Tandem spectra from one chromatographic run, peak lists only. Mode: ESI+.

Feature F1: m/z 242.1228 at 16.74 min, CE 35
224.8738 43
223.9519 100
197.1014 21
196.0276 82
188.8545 14
183.0222 11
177.0226 8
128.0695 25
85.0116 4
83.9916 15

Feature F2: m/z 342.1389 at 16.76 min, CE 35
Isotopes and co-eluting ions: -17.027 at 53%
324.1473 25
314.3157 19
306.8780 6
118.0398 100

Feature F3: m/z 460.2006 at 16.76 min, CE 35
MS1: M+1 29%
443.1814 18
442.1257 72
424.0953 9
419.0380 20
415.8476 6
414.9525 56
414.0862 17
413.2816 16
407.0730 17
361.9715 7
354.3942 7
342.7844 10
340.8265 21
326.0892 24
325.0934 37
324.3992 39
314.8007 16
309.1904 7
289.1591 11
280.1136 100
276.7495 28
263.0696 16
258.7352 4
147.9596 5
144.9000 19

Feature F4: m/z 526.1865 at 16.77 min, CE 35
490.1014 14
466.0111 26
461.8412 23
428.1083 11
406.1102 18
397.4659 65
392.1192 100
364.1025 53
354.4021 62
318.2405 52
300.3158 70
292.2903 17
244.0656 29
201.1107 26
182.9362 39

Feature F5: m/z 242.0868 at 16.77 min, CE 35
224.9517 52
223.9437 75
213.1219 7
206.8063 16
197.1043 19
196.0299 100
188.8116 9
182.9465 10
176.9856 10
168.1251 5
145.0934 4
144.0698 17
129.0600 4
127.9840 28
97.8730 6
83.9525 20

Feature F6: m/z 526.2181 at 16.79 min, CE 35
509.0041 10
506.3663 24
490.7961 26
481.9390 23
480.3947 44
472.1039 13
467.4338 15
444.3067 14
428.1533 100
397.2012 48
392.0020 39
390.9722 17
378.0383 10
364.0366 36
355.3387 19
350.3051 23
348.9059 18
345.8624 47
334.3497 17
303.9866 25
300.0468 23
203.0836 13

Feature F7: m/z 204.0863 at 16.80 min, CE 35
186.9913 24
185.9887 78
175.9474 4
167.9363 100
163.0132 6
162.0369 15
158.0388 24
156.0317 23
150.1531 4
145.0516 53
144.0106 18
138.0700 24
126.9821 10
125.9078 60
113.9926 61
97.0099 4
95.9325 29
84.9801 18
83.9321 7
59.9018 52

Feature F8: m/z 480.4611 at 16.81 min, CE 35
464.3287 86
463.0938 21
462.1732 100
444.3024 30
435.0428 47
434.1970 27
416.8446 16
397.2397 28
382.1287 91
381.0223 27
375.2507 88
373.8394 27
359.2800 10
351.1842 50
346.1128 52
341.2571 46
333.1689 38
332.2975 17
323.2553 16
319.1867 15
318.0245 53
314.7608 31
304.2916 44
302.1328 22
272.1206 48
258.0331 22
256.8503 30
188.0394 14

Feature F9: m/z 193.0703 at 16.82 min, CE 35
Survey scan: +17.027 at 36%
174.8773 24
164.9404 6
164.0357 6
156.9446 64
146.8835 100
129.0567 7

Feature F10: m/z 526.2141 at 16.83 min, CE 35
508.1409 96
483.2107 30
482.3132 52
479.9708 57
479.2885 21
467.1660 28
428.2517 57
397.0295 61
392.1576 100
378.1630 49
363.9482 35
355.3023 37
350.0630 97
348.8685 43
346.3104 33
333.0057 39
331.2328 61
232.9278 28
185.1521 25

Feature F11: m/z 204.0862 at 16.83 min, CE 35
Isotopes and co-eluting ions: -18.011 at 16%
187.0527 23
185.9871 96
168.0227 100
162.9223 6
162.0460 14
157.9986 17
156.0396 24
150.1599 8
145.0509 55
143.9785 15
137.9838 23
131.8678 4
126.9706 6
125.9314 50
113.9030 71
95.8795 13
85.0210 6
83.9231 4
59.9425 51

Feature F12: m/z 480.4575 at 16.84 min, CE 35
462.9301 33
461.9391 25
449.8901 9
449.2841 9
419.3889 14
417.1818 24
383.3390 11
381.7749 8
375.1716 14
374.0521 10
351.0976 27
350.2890 11
348.1589 17
347.3372 21
346.0569 100
345.0714 27
335.1878 25
308.2311 9
307.0749 26
304.0132 9
302.9715 19
300.2304 31
289.2897 36
272.2131 13
259.1988 13
230.0631 39
179.0842 11

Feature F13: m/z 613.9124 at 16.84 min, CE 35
597.3903 65
596.3458 42
577.1861 58
532.2821 47
485.0880 92
480.1132 78
479.5123 32
451.1696 100
450.4509 91
442.1091 23
435.8182 41
390.0295 36
358.0505 23
355.3403 37
257.0048 68

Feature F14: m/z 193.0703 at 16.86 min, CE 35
174.9680 24
156.9447 67
146.8878 100
128.9393 8

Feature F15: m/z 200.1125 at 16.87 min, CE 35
191.1351 12
183.0086 99
181.9967 100
172.0481 18
170.0553 5
164.1592 7
158.9328 11
155.9429 6
154.1169 24
152.0147 12
140.0089 5
135.9481 5
130.0052 6
129.0372 5
126.0384 9
121.9601 9
110.9442 5
109.9643 5
96.9624 4
95.9513 6
84.0648 11
83.0542 9
68.8945 4

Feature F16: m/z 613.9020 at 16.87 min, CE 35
597.0142 100
483.9705 45
480.3403 38
479.7260 100
476.4224 28
436.1327 72
420.6863 40
354.9393 36
283.0695 36

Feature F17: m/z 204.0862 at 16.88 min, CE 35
187.0173 25
185.9943 72
168.0552 100
162.9444 5
161.9276 13
158.0582 21
156.0191 26
149.9883 6
145.0643 54
143.9991 24
138.0450 21
127.0009 7
125.9688 46
113.9164 55
96.9781 4
95.9546 14
84.9415 9
83.9826 6
59.9548 57

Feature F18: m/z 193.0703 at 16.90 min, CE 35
174.9677 23
156.9366 54
146.8539 100
128.9789 7

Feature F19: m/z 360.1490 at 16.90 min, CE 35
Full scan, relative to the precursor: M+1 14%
343.8695 74
343.0874 79
341.1358 6
325.9413 100
325.0557 39
323.2687 5
317.0798 17
314.6895 21
307.7830 11
298.6874 5
277.7622 5
273.2476 7
271.0090 28
244.8018 6
226.8853 4
211.0780 9
199.0041 7
180.9877 8

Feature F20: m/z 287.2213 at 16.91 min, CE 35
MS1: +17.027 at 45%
270.1389 18
269.0839 100
257.2183 7
251.2043 13
240.8868 18
227.1255 16
225.0713 70
223.1113 16
220.0957 6
207.1165 11
206.1181 31
201.1147 6
188.8526 8
187.1261 9
174.9036 21
170.8041 7
160.8969 8
145.1644 12
141.0812 7
137.0166 4
132.0330 4
124.9922 86
124.0046 59

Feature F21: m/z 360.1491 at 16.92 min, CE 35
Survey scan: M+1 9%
342.8709 62
342.1402 21
324.8503 100
324.2136 22
306.9391 8
288.8919 17
276.7436 6
258.8928 10
198.0379 6
162.9981 7

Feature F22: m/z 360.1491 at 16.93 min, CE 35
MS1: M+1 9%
344.0048 69
343.1581 86
342.2868 7
325.8199 100
324.7121 13
317.2097 17
314.8590 5
307.9330 12
289.9330 6
287.0686 5
279.2340 5
270.9565 11
211.0468 5
198.9747 10
132.8781 4
127.8900 7

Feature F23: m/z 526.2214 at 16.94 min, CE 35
508.3354 46
479.8423 21
427.9584 54
419.3240 50
405.3198 49
397.1326 82
391.7110 47
367.9780 35
365.1781 100
364.0901 15
361.0251 28
355.2280 97
349.8795 15
347.2870 60
343.2026 77
334.1324 26
300.1044 49

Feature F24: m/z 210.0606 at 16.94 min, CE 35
192.8540 100
174.9694 5

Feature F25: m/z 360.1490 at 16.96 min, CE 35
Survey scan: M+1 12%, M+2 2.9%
342.8947 74
342.1622 28
324.9360 100
324.1057 17
323.2524 7
289.0332 18
276.2916 6
274.6985 4
198.0308 8
180.0929 14
162.8379 5
126.9844 6

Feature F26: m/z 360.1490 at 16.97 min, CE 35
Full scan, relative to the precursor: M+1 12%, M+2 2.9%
344.0703 63
343.2271 100
342.2282 8
326.1100 67
325.3079 31
317.0494 28
314.9635 7
307.7647 17
300.8989 4
299.1013 5
294.1094 6
290.0423 12
289.2753 5
279.9318 17
277.8717 7
270.8976 18
244.8407 8
227.1890 6
211.2336 13
199.1908 10
181.0266 12

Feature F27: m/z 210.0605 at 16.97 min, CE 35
192.8687 100
174.9155 6

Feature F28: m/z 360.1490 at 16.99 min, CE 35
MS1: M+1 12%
342.9270 96
342.3180 13
324.9450 100
324.1337 20
306.7994 10
288.7295 15
276.8130 5
198.1372 8
180.0052 6

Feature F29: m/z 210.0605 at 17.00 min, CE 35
192.8038 100
174.8548 5

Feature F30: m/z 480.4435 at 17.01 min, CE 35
464.2629 16
463.1036 42
462.2000 88
445.0624 10
444.2184 10
436.2104 43
419.9539 34
418.8095 8
418.0872 12
407.2206 9
400.3243 13
382.2710 30
374.9276 18
351.0955 100
349.9561 24
348.2378 74
345.9565 97
344.9519 17
333.0845 17
327.7141 23
318.1066 36
310.0724 11
307.1862 58
305.1464 23
304.2039 39
289.1408 21
277.0635 12
275.7863 12
182.1759 12

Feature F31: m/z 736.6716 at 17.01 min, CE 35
648.3987 61
603.3763 100

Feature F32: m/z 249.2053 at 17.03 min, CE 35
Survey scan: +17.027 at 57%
232.0079 18
230.9200 31
212.9785 5
202.9722 5
174.8432 10
173.0004 100
116.9417 10
114.9436 26
101.0099 5

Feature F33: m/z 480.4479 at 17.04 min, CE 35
462.0918 100
452.1372 10
436.3472 71
435.0303 9
434.2095 14
418.3037 8
403.7402 13
402.0443 13
392.1197 6
389.3255 20
382.0687 12
364.0275 9
362.8873 11
351.1186 61
350.4350 15
346.9391 19
335.9813 37
331.0147 6
318.3784 43
317.2061 6
315.3134 10
309.0277 13
307.0616 17
305.0846 52
304.3102 27
303.1645 17
300.8730 9
299.0576 17
288.9499 11
277.2858 11
269.0409 9
268.3097 30
251.0876 6
227.0196 11
176.9102 18

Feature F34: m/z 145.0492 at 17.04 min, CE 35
126.8855 100
98.9099 25

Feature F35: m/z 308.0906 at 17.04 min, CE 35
290.1273 11
233.0797 14
179.0053 100
161.9931 25

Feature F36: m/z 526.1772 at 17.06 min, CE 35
505.9277 26
485.1324 51
481.9600 33
467.4872 31
466.0844 22
450.1122 12
427.8457 38
405.8970 22
397.0434 100
391.9672 56
390.8819 27
365.3862 46
364.4218 51
355.9308 18
348.2266 24
344.2234 20
340.2459 13
303.8094 10

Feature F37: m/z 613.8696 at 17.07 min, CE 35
596.9921 24
593.9949 25
572.8151 53
568.1008 64
515.2529 24
489.8978 33
435.9073 100
433.0499 76
432.0618 24
431.2408 32
355.9525 50
355.0551 65
332.0043 48
271.0941 74

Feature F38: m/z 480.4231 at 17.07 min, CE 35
464.3177 22
463.2428 17
462.4416 20
460.3009 25
435.7668 87
434.1630 38
419.1342 17
408.3499 15
391.4736 22
383.0121 20
382.1357 84
366.3639 24
351.0773 76
347.9294 38
347.1122 53
346.0531 49
341.1211 41
336.1748 17
318.2600 100
307.2093 23
304.0259 65
286.9024 22
282.1440 45
277.1320 30
261.3223 73
256.7719 22
197.0279 25
181.9953 96

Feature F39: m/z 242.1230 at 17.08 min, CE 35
225.0003 78
224.0230 100
206.9997 14
198.0344 4
197.0735 31
196.1069 84
188.8346 14
183.0488 20
177.0071 11
168.0059 5
144.0912 18
129.0415 4
127.9800 31
97.9995 5
85.0267 7
83.9179 20

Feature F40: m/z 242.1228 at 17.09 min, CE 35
224.9111 55
223.9960 100
214.1962 9
207.1559 7
197.0453 28
196.0397 71
188.9968 7
182.8452 18
176.9552 11
168.0783 4
144.0379 9
127.9686 18
98.0012 4
84.9582 6
83.8725 16

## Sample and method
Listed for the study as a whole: Petroselinum crispum, blank sample
Acquired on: LTQ-FT (Thermo Fisher Scientific)
Sample: treatment: greenhouse grown; organism: Petroselinum crispum; cultivar: Paramount
Dataset: LC-MS analysis of parsley
